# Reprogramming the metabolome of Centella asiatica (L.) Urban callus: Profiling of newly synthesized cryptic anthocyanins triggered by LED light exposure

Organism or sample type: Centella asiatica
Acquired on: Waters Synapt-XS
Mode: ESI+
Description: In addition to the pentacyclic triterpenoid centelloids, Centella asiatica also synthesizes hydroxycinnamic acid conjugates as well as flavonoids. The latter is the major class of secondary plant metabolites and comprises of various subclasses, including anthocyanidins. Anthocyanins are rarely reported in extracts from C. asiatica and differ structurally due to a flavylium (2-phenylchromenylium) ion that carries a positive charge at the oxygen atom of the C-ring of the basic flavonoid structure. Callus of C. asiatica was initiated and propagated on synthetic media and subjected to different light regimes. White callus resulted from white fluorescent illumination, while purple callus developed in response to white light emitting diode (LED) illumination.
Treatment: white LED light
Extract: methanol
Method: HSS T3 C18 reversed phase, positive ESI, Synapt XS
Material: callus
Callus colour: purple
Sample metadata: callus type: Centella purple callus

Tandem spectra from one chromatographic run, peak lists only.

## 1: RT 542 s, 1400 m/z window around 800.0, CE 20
```
177.054 | 999
177.071 | 851
177.062 | 796
```

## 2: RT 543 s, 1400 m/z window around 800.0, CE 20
```
177.067 | 999
```

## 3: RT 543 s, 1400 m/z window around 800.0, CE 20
```
177.066 | 999
```

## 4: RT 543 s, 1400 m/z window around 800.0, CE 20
```
177.064 | 999
193.091 | 977
193.100 | 536
```

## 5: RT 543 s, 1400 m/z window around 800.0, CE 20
```
177.065 | 999
```

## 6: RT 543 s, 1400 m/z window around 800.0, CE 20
```
193.099 | 999
193.105 | 747
```

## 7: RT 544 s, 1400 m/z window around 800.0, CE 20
```
159.150 | 999
177.161 | 932
```

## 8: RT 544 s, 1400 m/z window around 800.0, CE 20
```
177.162 | 999
159.149 | 786
159.140 | 473
```

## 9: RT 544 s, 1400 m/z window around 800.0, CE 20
```
177.160 | 999
159.150 | 799
177.147 | 274
```

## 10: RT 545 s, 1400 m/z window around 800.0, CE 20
```
177.163 | 999
159.148 | 810
```

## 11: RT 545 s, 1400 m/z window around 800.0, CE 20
```
177.159 | 999
159.148 | 677
```

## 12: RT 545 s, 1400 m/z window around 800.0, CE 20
```
159.150 | 999
177.160 | 948
141.139 | 469
159.130 | 268
```
